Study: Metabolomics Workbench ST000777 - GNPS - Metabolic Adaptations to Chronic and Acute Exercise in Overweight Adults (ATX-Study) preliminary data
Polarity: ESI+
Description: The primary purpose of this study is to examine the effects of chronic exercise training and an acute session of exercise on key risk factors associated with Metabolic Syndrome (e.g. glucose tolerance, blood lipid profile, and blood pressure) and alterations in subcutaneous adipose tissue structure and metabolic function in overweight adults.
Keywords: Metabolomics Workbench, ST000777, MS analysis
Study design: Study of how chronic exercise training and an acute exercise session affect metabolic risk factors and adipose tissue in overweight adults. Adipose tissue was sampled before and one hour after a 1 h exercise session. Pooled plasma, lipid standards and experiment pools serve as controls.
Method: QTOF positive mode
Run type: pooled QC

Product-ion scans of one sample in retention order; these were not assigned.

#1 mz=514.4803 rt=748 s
- dominant (over 20%): 88.114; 413.263; 514.473
- intermediate (5 to 20%): 102.129; 317.232; 327.205; 413.283; 415.208; 432.253; 497.285
- minor (up to 5%): 89.060; 100.113; 101.062; 116.141; 143.159; 429.243; 454.180

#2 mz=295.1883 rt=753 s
- dominant (over 20%): 221.120; 295.192
- intermediate (5 to 20%): 113.952; 175.007; 175.110; 193.122; 216.896; 222.123; 234.902
- minor (up to 5%): 80.952; 84.081; 114.952; 132.965; 162.097; 174.010; 216.887; 235.062; 235.076; 235.169; 253.166; 278.176

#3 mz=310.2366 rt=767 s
- dominant (over 20%): 88.113; 181.088; 293.176; 310.238
- intermediate (5 to 20%): 107.968; 117.018; 143.153; 163.074; 237.114; 265.985; 293.119; 293.195
- minor (up to 5%): 57.072; 84.083; 101.059; 117.026; 152.110; 163.082; 167.084; 183.105; 209.090; 227.175; 249.986; 266.000; 268.127

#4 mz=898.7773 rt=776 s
- dominant (over 20%): 898.775
- intermediate (5 to 20%): 599.503; 601.518; 881.754
- minor (up to 5%): 263.238; 577.524; 600.499; 603.528; 625.521; 863.736; 895.901

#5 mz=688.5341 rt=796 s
- dominant (over 20%): 133.087; 483.370; 503.309; 671.486
- intermediate (5 to 20%): 89.061; 177.115; 415.230

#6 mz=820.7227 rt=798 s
- dominant (over 20%): 521.459; 547.473; 820.735
- intermediate (5 to 20%): 523.467; 549.487; 575.496; 603.531; 635.369
- minor (up to 5%): 89.060; 429.221; 430.245; 519.437; 549.448; 577.509; 577.546; 579.529; 603.565; 635.388; 637.489; 700.492; 743.606; 743.639; 760.434; 762.593; 785.667; 803.656; 803.676; 803.717

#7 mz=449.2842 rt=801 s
- dominant (over 20%): 449.287
- intermediate (5 to 20%): 59.063
- minor (up to 5%): 268.938; 328.938; 388.976

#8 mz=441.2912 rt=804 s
- dominant (over 20%): 261.027; 380.959; 381.027; 441.297
- intermediate (5 to 20%): 88.113; 182.995; 201.009; 276.954; 422.942
- minor (up to 5%): 102.130

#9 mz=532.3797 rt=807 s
- dominant (over 20%): 329.214; 515.414; 532.386
- intermediate (5 to 20%): 143.014; 403.230; 515.363
- minor (up to 5%): 233.184

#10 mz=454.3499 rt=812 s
- dominant (over 20%): 413.266
- intermediate (5 to 20%): 88.114; 263.017; 437.360; 454.350
- minor (up to 5%): 102.129; 237.012; 262.984

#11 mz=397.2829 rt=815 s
- dominant (over 20%): 88.116; 232.975; 276.949; 336.967; 336.994
- intermediate (5 to 20%): 258.935; 318.964; 336.904; 339.149
- minor (up to 5%): 102.127

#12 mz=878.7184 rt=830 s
- dominant (over 20%): 577.515; 579.528; 605.546; 878.727
- intermediate (5 to 20%): 578.522; 604.537
- minor (up to 5%): 576.516; 580.543; 603.529; 624.508; 861.768
